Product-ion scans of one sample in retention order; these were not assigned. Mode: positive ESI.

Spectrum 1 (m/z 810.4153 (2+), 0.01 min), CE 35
# m/z | intensidad
665.8367 | 6
666.5119 | 6
679.8278 | 25
680.4984 | 30
722.6212 | 12
736.5833 | 100
737.5860 | 17
788.1157 | 14
801.4070 | 5
802.0148 | 10
1065.3882 | 8
1164.4058 | 19
1165.5148 | 9
1221.4846 | 7

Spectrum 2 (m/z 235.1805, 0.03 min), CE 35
# m/z | intensidad
86.0908 | 100

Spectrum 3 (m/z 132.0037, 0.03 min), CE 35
# m/z | intensidad
88.0069 | 100
104.0124 | 23

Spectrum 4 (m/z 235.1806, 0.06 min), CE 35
# m/z | intensidad
86.1108 | 100
87.1713 | 6

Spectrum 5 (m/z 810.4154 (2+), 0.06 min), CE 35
# m/z | intensidad
665.8195 | 5
666.5173 | 11
680.1933 | 42
681.0151 | 13
722.9835 | 13
736.9229 | 100
737.9780 | 5
788.2820 | 8
789.0513 | 7
802.2971 | 46
1066.4585 | 7
1164.4833 | 9
1165.5148 | 20
1222.4675 | 8

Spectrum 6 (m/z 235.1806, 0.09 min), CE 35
# m/z | intensidad
86.0321 | 100
87.0656 | 6

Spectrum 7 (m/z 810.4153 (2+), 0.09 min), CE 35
# m/z | intensidad
666.5808 | 11
679.8632 | 26
680.4831 | 38
722.6570 | 14
736.6642 | 100
737.4744 | 28
788.1783 | 15
801.8071 | 29
802.5109 | 36
1065.3613 | 8
1164.4446 | 16
1165.4617 | 18
1221.5366 | 7
1222.5253 | 10

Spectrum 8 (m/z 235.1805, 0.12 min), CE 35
# m/z | intensidad
86.0620 | 100
87.0819 | 6

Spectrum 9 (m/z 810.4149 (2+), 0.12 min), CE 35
# m/z | intensidad
666.4993 | 15
679.7961 | 34
680.5246 | 50
723.1480 | 13
736.3729 | 58
737.0310 | 100
788.6463 | 19
793.7951 | 9
801.8447 | 46
802.4996 | 32
1065.4064 | 9
1164.4210 | 23
1165.4479 | 25
1222.4558 | 11

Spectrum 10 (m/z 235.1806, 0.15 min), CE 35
# m/z | intensidad
86.0802 | 100
87.0674 | 5

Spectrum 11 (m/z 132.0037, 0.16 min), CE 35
# m/z | intensidad
87.9825 | 100
90.9952 | 4
104.0363 | 25

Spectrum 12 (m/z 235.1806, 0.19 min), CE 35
# m/z | intensidad
86.0737 | 100
87.0658 | 6

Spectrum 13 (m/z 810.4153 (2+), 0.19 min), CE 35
# m/z | intensidad
666.5468 | 10
679.8112 | 19
680.4874 | 47
722.9583 | 8
736.7085 | 100
737.4745 | 19
787.9795 | 7
788.5945 | 13
802.1757 | 49
1065.3994 | 7
1066.4261 | 7
1164.3634 | 15
1165.4910 | 17
1222.5563 | 8

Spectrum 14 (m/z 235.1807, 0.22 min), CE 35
# m/z | intensidad
86.0651 | 100
87.1161 | 6

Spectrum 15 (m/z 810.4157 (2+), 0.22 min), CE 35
# m/z | intensidad
666.2552 | 16
679.7685 | 15
680.4695 | 63
722.7543 | 15
736.7757 | 100
737.4652 | 39
788.2333 | 13
788.8625 | 12
802.4589 | 61
1065.3408 | 8
1066.4713 | 9
1164.4762 | 13
1165.5072 | 26
1222.6382 | 9

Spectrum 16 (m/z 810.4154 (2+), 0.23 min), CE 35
# m/z | intensidad
666.0137 | 16
680.0284 | 70
681.0314 | 13
722.3720 | 9
722.9848 | 12
736.3730 | 100
737.1015 | 69
787.8163 | 13
788.7073 | 13
801.7711 | 19
1065.4446 | 10
1164.4138 | 25
1165.4325 | 16
1221.4386 | 10

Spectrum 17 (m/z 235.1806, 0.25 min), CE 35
# m/z | intensidad
86.0698 | 100
87.0592 | 5

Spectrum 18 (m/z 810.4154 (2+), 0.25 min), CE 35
# m/z | intensidad
666.4986 | 16
680.2413 | 50
680.9954 | 12
722.7421 | 11
736.6642 | 100
737.4660 | 28
788.3682 | 11
793.6075 | 7
801.9272 | 29
802.5712 | 33
1164.3533 | 14
1165.4088 | 20
1166.4950 | 7
1222.5017 | 9

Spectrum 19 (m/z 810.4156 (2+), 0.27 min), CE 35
# m/z | intensidad
666.0234 | 20
679.7913 | 45
680.5015 | 49
722.3360 | 10
736.2995 | 90
737.0826 | 100
787.7990 | 13
788.5286 | 15
793.1823 | 11
801.6821 | 22
1065.4125 | 14
1164.4343 | 29
1165.4307 | 18
1221.5520 | 15

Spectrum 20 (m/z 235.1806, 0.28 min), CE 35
# m/z | intensidad
86.0585 | 100
87.0593 | 7

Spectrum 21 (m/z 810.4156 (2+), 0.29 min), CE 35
# m/z | intensidad
666.1164 | 14
680.1243 | 53
680.9806 | 12
722.7003 | 14
736.6815 | 100
737.4997 | 27
788.2861 | 16
801.7956 | 25
802.4930 | 35
1065.5145 | 8
1164.3541 | 15
1165.4766 | 20
1221.4404 | 7
1222.5095 | 8

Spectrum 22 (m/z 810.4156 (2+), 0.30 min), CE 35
# m/z | intensidad
666.0952 | 11
680.0659 | 47
681.0514 | 10
722.6559 | 13
736.5463 | 100
737.5714 | 20
787.7809 | 7
788.5391 | 10
793.1520 | 5
802.0367 | 10
1065.3870 | 7
1164.4211 | 18
1165.5066 | 11
1221.4299 | 7

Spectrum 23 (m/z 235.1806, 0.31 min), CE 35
# m/z | intensidad
86.0868 | 100
87.0541 | 5

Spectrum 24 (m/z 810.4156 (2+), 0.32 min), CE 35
# m/z | intensidad
665.7923 | 9
666.5435 | 12
679.7689 | 31
680.5010 | 58
722.6315 | 18
736.3513 | 61
737.0436 | 100
788.1392 | 22
801.7616 | 48
802.4816 | 42
1065.4729 | 10
1164.4996 | 23
1165.4634 | 21
1222.4729 | 10

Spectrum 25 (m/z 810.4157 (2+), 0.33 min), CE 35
# m/z | intensidad
665.8710 | 14
666.5703 | 12
679.7693 | 50
680.5913 | 57
722.3610 | 11
723.0867 | 13
736.3652 | 100
737.0397 | 82
788.0602 | 26
801.9852 | 21
1065.3792 | 13
1164.4232 | 31
1165.4553 | 15
1221.4733 | 16

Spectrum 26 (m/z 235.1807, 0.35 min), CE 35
# m/z | intensidad
86.0642 | 100
87.0911 | 6

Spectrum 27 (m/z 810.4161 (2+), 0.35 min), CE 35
# m/z | intensidad
666.2960 | 13
680.1295 | 42
680.9219 | 8
722.7237 | 12
736.8568 | 100
788.1785 | 11
788.8665 | 5
802.1140 | 41
1065.4459 | 5
1066.3901 | 7
1164.4124 | 11
1165.4751 | 15
1166.4966 | 6
1222.5071 | 6

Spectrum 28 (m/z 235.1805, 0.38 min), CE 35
# m/z | intensidad
86.0481 | 100
87.0661 | 6

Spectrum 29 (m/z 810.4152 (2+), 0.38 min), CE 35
# m/z | intensidad
666.3145 | 13
679.8179 | 9
680.4501 | 42
723.0904 | 12
736.9056 | 100
788.5010 | 13
793.7792 | 7
801.7823 | 9
802.4503 | 38
1066.4486 | 6
1164.4243 | 10
1165.4722 | 17
1166.4298 | 6
1222.4971 | 7

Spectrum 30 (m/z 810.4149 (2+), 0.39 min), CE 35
# m/z | intensidad
666.0500 | 14
680.0344 | 47
681.0139 | 14
722.6801 | 14
736.5811 | 100
737.4269 | 17
788.0329 | 17
793.1086 | 6
801.8815 | 14
1065.4426 | 9
1164.4326 | 20
1165.4542 | 11
1221.4036 | 6
1222.5217 | 6

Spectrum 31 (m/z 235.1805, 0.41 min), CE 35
# m/z | intensidad
86.0376 | 100
87.0592 | 5

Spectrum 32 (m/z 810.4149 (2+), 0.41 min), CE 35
# m/z | intensidad
666.5625 | 11
680.1379 | 55
680.9861 | 13
722.7639 | 15
736.6988 | 100
737.4719 | 27
788.5394 | 16
801.7738 | 23
802.5016 | 38
1065.3717 | 8
1066.4603 | 9
1164.4309 | 14
1165.4780 | 20
1222.5000 | 9

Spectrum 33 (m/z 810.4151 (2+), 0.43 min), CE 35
# m/z | intensidad
666.2778 | 21
679.7820 | 43
680.4989 | 46
722.3642 | 12
723.1508 | 11
736.3079 | 86
737.0598 | 100
788.0213 | 23
801.7785 | 16
994.2812 | 8
1065.3590 | 10
1164.4332 | 29
1165.5186 | 19
1221.4956 | 13

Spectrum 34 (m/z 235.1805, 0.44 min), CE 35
# m/z | intensidad
86.0832 | 100
87.0654 | 6

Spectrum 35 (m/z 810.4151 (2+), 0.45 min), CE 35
# m/z | intensidad
666.2108 | 14
680.1890 | 55
681.0162 | 15
722.7343 | 15
736.7055 | 100
737.4651 | 30
788.6340 | 14
801.8549 | 24
802.4706 | 40
1065.4099 | 8
1164.4543 | 16
1165.4265 | 19
1221.6049 | 8
1222.5273 | 7

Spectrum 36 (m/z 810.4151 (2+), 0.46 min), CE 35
# m/z | intensidad
665.8582 | 10
666.5850 | 13
680.0552 | 78
681.1833 | 13
722.3501 | 10
723.1057 | 12
736.3094 | 86
737.0143 | 100
787.8802 | 15
801.7193 | 17
1065.3660 | 13
1164.4287 | 29
1165.5513 | 17
1221.4154 | 12

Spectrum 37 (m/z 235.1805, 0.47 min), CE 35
# m/z | intensidad
86.0607 | 100

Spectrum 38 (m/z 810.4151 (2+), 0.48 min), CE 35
# m/z | intensidad
665.8757 | 8
666.5844 | 10
679.8338 | 19
680.4984 | 45
722.7304 | 12
736.7234 | 100
737.5120 | 19
788.5723 | 17
802.2552 | 53
1065.3650 | 7
1066.3373 | 8
1164.4502 | 13
1165.5021 | 20
1222.5602 | 8

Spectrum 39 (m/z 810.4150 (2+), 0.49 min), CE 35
# m/z | intensidad
666.0487 | 12
680.0085 | 50
681.1032 | 10
722.5834 | 12
736.5745 | 100
737.4656 | 19
788.0588 | 17
793.2195 | 8
801.7245 | 13
1065.4390 | 8
1164.4558 | 19
1165.4321 | 14
1221.5150 | 7
1222.4592 | 6

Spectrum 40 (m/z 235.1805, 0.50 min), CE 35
# m/z | intensidad
86.0397 | 100
87.0653 | 6

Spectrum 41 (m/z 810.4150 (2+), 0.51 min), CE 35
# m/z | intensidad
666.4595 | 14
680.1420 | 51
680.9885 | 14
722.6934 | 12
736.6633 | 100
737.4829 | 27
788.2745 | 12
801.7471 | 19
802.4265 | 43
1066.4207 | 7
1164.4060 | 17
1165.3972 | 19
1221.4181 | 7
1222.5254 | 8

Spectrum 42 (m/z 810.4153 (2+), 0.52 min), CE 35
# m/z | intensidad
665.9820 | 20
679.8058 | 41
680.5191 | 48
722.6129 | 21
736.3834 | 100
737.0474 | 75
788.1137 | 27
793.5756 | 10
801.9660 | 18
1065.3949 | 11
1164.4268 | 30
1165.4661 | 17
1221.4789 | 12
1222.5342 | 9

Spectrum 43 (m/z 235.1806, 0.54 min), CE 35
# m/z | intensidad
86.0636 | 100
87.0970 | 6

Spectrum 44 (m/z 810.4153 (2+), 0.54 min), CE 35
# m/z | intensidad
666.5696 | 12
679.7815 | 31
680.5511 | 51
722.7423 | 16
736.3831 | 56
737.0322 | 100
788.5245 | 17
801.8734 | 43
802.4869 | 36
1065.3674 | 9
1164.4208 | 23
1165.5203 | 21
1221.4473 | 9
1222.5391 | 10

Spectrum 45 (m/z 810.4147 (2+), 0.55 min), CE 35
# m/z | intensidad
666.1088 | 21
680.0660 | 77
681.0401 | 20
722.5825 | 20
736.3325 | 100
737.0215 | 97
788.1024 | 27
793.1573 | 10
801.8900 | 24
1065.3960 | 12
1164.4553 | 30
1165.4836 | 19
1221.4124 | 12
1222.4464 | 9

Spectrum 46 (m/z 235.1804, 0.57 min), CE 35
# m/z | intensidad
86.0610 | 100
87.0808 | 7

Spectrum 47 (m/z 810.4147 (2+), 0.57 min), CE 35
# m/z | intensidad
666.2584 | 13
680.1622 | 53
681.0160 | 15
723.0856 | 13
736.7444 | 100
737.5222 | 22
788.1694 | 14
788.8725 | 7
802.1077 | 65
803.0231 | 7
1065.5098 | 7
1164.3685 | 15
1165.4462 | 18
1222.4707 | 10

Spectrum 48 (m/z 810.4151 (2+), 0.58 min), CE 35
# m/z | intensidad
666.1218 | 18
679.8069 | 44
680.5070 | 54
722.3506 | 13
723.0901 | 14
736.4150 | 100
737.0479 | 92
788.0731 | 28
793.6998 | 13
801.7318 | 22
1065.3535 | 13
1164.4678 | 34
1165.5408 | 16
1221.4612 | 12

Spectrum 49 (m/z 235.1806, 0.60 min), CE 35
# m/z | intensidad
86.0810 | 100
87.1018 | 6

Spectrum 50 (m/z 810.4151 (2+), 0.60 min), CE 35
# m/z | intensidad
665.9396 | 8
666.6173 | 15
680.2656 | 64
681.1218 | 13
722.9853 | 16
736.7685 | 100
737.4604 | 41
788.5513 | 19
802.3646 | 72
1066.3895 | 9
1164.3469 | 11
1165.4363 | 25
1166.4717 | 8
1222.5123 | 10

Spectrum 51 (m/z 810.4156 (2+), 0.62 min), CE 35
# m/z | intensidad
665.7997 | 12
680.0117 | 85
681.0034 | 19
722.3954 | 13
736.2631 | 100
736.8940 | 63
737.5167 | 34
788.0912 | 25
793.0802 | 13
801.7241 | 23
1065.3760 | 11
1164.4524 | 32
1165.4713 | 21
1221.5198 | 15

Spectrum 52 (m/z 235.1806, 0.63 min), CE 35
# m/z | intensidad
86.0572 | 100
87.1055 | 6

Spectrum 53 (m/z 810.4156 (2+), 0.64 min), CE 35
# m/z | intensidad
666.1002 | 15
680.1766 | 52
681.0281 | 15
723.2319 | 12
736.7576 | 100
737.5214 | 22
788.2668 | 15
789.0905 | 8
801.8018 | 21
802.4767 | 38
1066.3547 | 8
1164.4272 | 14
1165.4442 | 21
1222.4355 | 9

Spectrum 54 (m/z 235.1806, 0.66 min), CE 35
# m/z | intensidad
86.0360 | 100

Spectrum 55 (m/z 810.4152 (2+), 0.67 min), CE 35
# m/z | intensidad
666.1533 | 19
680.1133 | 59
681.0356 | 16
722.7820 | 16
736.3653 | 37
737.0153 | 100
788.1911 | 16
801.7505 | 25
802.4522 | 45
1065.3972 | 8
1066.4277 | 9
1164.3875 | 13
1165.4982 | 21
1222.4453 | 9

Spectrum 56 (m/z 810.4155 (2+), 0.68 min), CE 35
# m/z | intensidad
666.0988 | 15
680.0622 | 54
680.9619 | 10
722.6097 | 12
736.5370 | 100
737.5057 | 21
787.8112 | 10
788.5905 | 8
793.2076 | 6
801.7551 | 14
1065.4399 | 9
1164.4723 | 20
1165.5002 | 14
1221.5105 | 8

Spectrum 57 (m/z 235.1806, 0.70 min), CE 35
# m/z | intensidad
86.0472 | 100
87.0536 | 6

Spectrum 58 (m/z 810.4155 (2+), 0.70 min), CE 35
# m/z | intensidad
666.2338 | 14
679.7667 | 19
680.4697 | 48
722.8791 | 16
736.3113 | 26
737.0408 | 100
788.6672 | 14
801.7969 | 24
802.4816 | 33
1065.4093 | 7
1066.4049 | 8
1164.4885 | 14
1165.4476 | 19
1222.5266 | 9

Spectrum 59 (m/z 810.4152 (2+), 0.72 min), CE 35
# m/z | intensidad
666.1922 | 12
680.0639 | 40
681.0045 | 12
722.5565 | 10
736.5796 | 100
737.5891 | 14
788.0840 | 14
793.3759 | 8
801.7570 | 15
1065.4746 | 8
1066.5217 | 5
1164.4226 | 18
1165.3914 | 11
1221.4319 | 8

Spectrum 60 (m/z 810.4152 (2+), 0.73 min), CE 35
# m/z | intensidad
666.1933 | 13
679.8450 | 20
680.4989 | 35
722.7900 | 12
736.1417 | 7
736.8550 | 100
788.1865 | 13
802.0696 | 49
1065.4166 | 6
1066.4398 | 7
1164.4529 | 16
1165.5223 | 16
1221.4541 | 6
1222.4995 | 8

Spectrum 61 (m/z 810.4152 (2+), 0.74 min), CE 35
# m/z | intensidad
665.7924 | 8
666.5588 | 7
679.8117 | 28
680.4168 | 24
681.0321 | 9
722.5560 | 12
736.5914 | 100
737.5377 | 14
788.0651 | 20
801.9589 | 12
1065.3931 | 8
1164.4474 | 19
1165.4666 | 10
1221.4924 | 9

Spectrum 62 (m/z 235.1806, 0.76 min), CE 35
# m/z | intensidad
86.0699 | 100
87.0700 | 6

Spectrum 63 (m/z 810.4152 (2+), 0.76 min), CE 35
# m/z | intensidad
666.1590 | 16
680.1447 | 60
681.0413 | 15
722.7542 | 16
736.3658 | 33
737.0198 | 100
788.2650 | 18
802.1053 | 60
803.0254 | 8
1066.3198 | 9
1164.4078 | 16
1165.4742 | 23
1166.5735 | 7
1222.4639 | 11

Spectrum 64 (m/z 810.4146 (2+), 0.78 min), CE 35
# m/z | intensidad
665.8715 | 12
666.5741 | 10
680.0398 | 72
681.0766 | 17
722.6151 | 18
736.3199 | 92
737.0768 | 100
788.0257 | 20
793.2177 | 10
801.7592 | 21
1065.3638 | 11
1164.4253 | 27
1165.4907 | 18
1221.4658 | 11

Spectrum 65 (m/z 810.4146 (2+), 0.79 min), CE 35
# m/z | intensidad
666.4993 | 14
679.8558 | 32
680.4971 | 49
723.1144 | 16
736.2756 | 50
737.0609 | 100
788.2481 | 19
801.7953 | 41
802.4699 | 40
1065.4220 | 10
1164.4321 | 22
1165.4397 | 23
1221.4805 | 10
1222.4648 | 11

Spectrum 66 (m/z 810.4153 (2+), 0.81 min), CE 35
# m/z | intensidad
665.8006 | 6
666.5449 | 7
679.7946 | 26
680.5067 | 27
722.6253 | 13
736.5816 | 100
737.5436 | 15
787.9290 | 13
793.1349 | 6
801.6938 | 12
1065.4880 | 9
1164.4333 | 19
1165.4915 | 13
1221.4347 | 8

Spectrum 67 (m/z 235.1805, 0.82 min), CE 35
# m/z | intensidad
86.0331 | 100
87.0930 | 5

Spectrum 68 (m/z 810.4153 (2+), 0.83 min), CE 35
# m/z | intensidad
666.1833 | 16
680.3383 | 69
722.7300 | 15
736.3534 | 30
737.0291 | 100
788.2472 | 15
802.2046 | 63
803.0198 | 7
1065.3784 | 7
1066.4324 | 7
1164.4580 | 15
1165.4653 | 22
1221.4257 | 8
1222.5261 | 10

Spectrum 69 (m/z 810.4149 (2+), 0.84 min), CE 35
# m/z | intensidad
665.7729 | 8
666.5693 | 9
679.7097 | 26
680.5500 | 36
722.5934 | 13
736.5654 | 100
737.5027 | 21
788.0397 | 15
793.1144 | 6
801.6674 | 14
1065.4561 | 9
1164.4692 | 19
1165.5013 | 10
1221.4841 | 8

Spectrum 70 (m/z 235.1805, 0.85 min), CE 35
# m/z | intensidad
86.0575 | 100
87.0870 | 6

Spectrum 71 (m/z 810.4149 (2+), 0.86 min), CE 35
# m/z | intensidad
666.0897 | 21
680.0992 | 80
681.0645 | 12
722.8599 | 22
736.3561 | 60
737.0107 | 100
788.1727 | 20
801.8486 | 57
802.5084 | 32
1065.4194 | 11
1164.3982 | 29
1165.4875 | 20
1221.4277 | 12
1222.4785 | 10

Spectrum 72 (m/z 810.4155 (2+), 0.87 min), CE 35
# m/z | intensidad
665.9765 | 14
679.8400 | 32
680.5792 | 25
722.6110 | 14
736.5862 | 100
737.5290 | 21
788.0611 | 15
789.0401 | 6
793.0931 | 6
801.7658 | 15
1065.5028 | 8
1164.4258 | 20
1165.4912 | 11
1221.5349 | 9

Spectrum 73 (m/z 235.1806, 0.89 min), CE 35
# m/z | intensidad
86.0914 | 100
87.0632 | 6

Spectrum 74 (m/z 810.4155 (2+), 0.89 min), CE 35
# m/z | intensidad
666.2149 | 15
680.2332 | 52
680.9799 | 18
722.9393 | 19
736.7587 | 100
737.5170 | 30
788.2330 | 13
802.2631 | 57
803.0130 | 9
1066.3823 | 10
1164.6532 | 13
1165.4917 | 20
1166.3562 | 10
1222.5826 | 13

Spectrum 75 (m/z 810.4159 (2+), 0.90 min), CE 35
# m/z | intensidad
666.0416 | 15
679.7867 | 26
680.5067 | 28
722.3430 | 8
736.5536 | 100
737.4877 | 19
787.8363 | 9
788.6567 | 9
801.9531 | 14
1065.5112 | 9
1164.4557 | 17
1165.4849 | 11
1221.5020 | 7
1222.5430 | 6

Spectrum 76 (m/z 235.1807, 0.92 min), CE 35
# m/z | intensidad
86.0596 | 100
87.0857 | 6

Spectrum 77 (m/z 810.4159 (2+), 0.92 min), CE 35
# m/z | intensidad
666.5079 | 10
679.7978 | 15
680.4693 | 37
723.0569 | 10
736.8211 | 100
788.2283 | 13
793.7713 | 6
802.0907 | 43
1065.3384 | 7
1066.4376 | 6
1164.4526 | 14
1165.4883 | 15
1221.5857 | 5
1222.4917 | 7

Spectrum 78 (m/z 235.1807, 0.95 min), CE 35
# m/z | intensidad
86.0889 | 100
87.0780 | 6

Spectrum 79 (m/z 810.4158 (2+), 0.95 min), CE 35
# m/z | intensidad
666.1396 | 15
680.0876 | 51
681.0242 | 10
722.6945 | 14
736.6483 | 100
737.5189 | 15
788.5123 | 13
801.8001 | 37
802.5139 | 23
1065.3434 | 7
1164.4210 | 18
1165.4843 | 17
1221.4613 | 7
1222.4814 | 7

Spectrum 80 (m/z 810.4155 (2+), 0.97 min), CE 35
# m/z | intensidad
666.1419 | 20
680.0528 | 78
681.0687 | 17
722.4786 | 13
723.2417 | 9
736.3936 | 100
737.1033 | 85
788.0481 | 23
801.8763 | 21
1065.4581 | 11
1164.4204 | 31
1165.4868 | 18
1221.4834 | 13
1222.4465 | 9

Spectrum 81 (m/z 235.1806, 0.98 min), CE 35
# m/z | intensidad
86.0678 | 100
87.1025 | 6

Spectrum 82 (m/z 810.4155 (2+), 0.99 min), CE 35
# m/z | intensidad
666.1672 | 17
679.9708 | 24
680.6436 | 41
722.7385 | 13
736.8010 | 100
737.5326 | 23
788.3115 | 14
801.9291 | 23
802.5604 | 33
1066.4224 | 8
1164.4828 | 13
1165.4609 | 22
1221.5991 | 6
1222.5281 | 8

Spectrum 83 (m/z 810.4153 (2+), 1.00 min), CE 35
# m/z | intensidad
665.8179 | 8
666.6746 | 8
679.7739 | 29
680.4034 | 25
681.1390 | 9
722.5809 | 12
736.5586 | 100
737.5792 | 15
788.5061 | 9
801.9894 | 12
1065.4216 | 8
1164.4111 | 17
1165.5371 | 11
1221.4802 | 8

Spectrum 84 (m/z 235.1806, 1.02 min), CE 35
# m/z | intensidad
86.0782 | 100

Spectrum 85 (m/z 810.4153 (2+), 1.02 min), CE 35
# m/z | intensidad
665.9863 | 9
666.6611 | 11
679.9096 | 28
680.5223 | 44
722.6931 | 12
736.3082 | 35
736.9814 | 100
788.5374 | 17
802.1158 | 67
1065.3888 | 9
1164.3567 | 18
1165.4357 | 21
1166.4957 | 8
1222.5750 | 9

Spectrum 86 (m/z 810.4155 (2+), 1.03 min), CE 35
# m/z | intensidad
665.8690 | 13
666.6638 | 12
680.0995 | 95
722.3674 | 11
723.1061 | 16
736.3174 | 100
737.0632 | 96
737.9648 | 12
788.1489 | 31
801.8674 | 29
1065.3931 | 16
1164.4745 | 38
1165.5193 | 21
1221.4561 | 13

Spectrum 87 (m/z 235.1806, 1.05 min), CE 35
# m/z | intensidad
86.0601 | 100

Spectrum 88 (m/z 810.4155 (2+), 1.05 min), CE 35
# m/z | intensidad
666.1312 | 14
680.1862 | 58
681.1054 | 12
723.0836 | 11
736.7302 | 100
737.5344 | 24
788.2500 | 14
788.9706 | 6
801.7972 | 20
802.5021 | 36
1065.4854 | 7
1164.4309 | 12
1165.4886 | 20
1222.4395 | 11

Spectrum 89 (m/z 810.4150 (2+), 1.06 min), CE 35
# m/z | intensidad
666.0408 | 18
679.7661 | 40
680.5019 | 48
722.6138 | 18
736.3661 | 100
737.1524 | 88
788.0728 | 26
793.1587 | 8
801.7143 | 22
1065.3796 | 13
1164.5110 | 32
1165.4832 | 16
1221.5054 | 14
1222.5403 | 9

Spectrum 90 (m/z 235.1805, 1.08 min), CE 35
# m/z | intensidad
86.0787 | 100
87.0848 | 6

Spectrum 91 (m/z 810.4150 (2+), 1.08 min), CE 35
# m/z | intensidad
665.8110 | 7
666.5462 | 12
679.8618 | 21
680.4835 | 45
723.0079 | 14
736.2858 | 24
737.0287 | 100
788.2928 | 16
802.3110 | 58
1066.3838 | 7
1164.4927 | 12
1165.5310 | 19
1166.5120 | 6
1222.4919 | 9

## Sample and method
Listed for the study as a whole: Jatropha curcas, blank sample
Mass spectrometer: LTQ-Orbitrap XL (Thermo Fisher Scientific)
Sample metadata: tissue: fruit; organism: Jatropha curcas; dev stage: stage 4; isolate: KDRI2022_SE15_JC0004
Project: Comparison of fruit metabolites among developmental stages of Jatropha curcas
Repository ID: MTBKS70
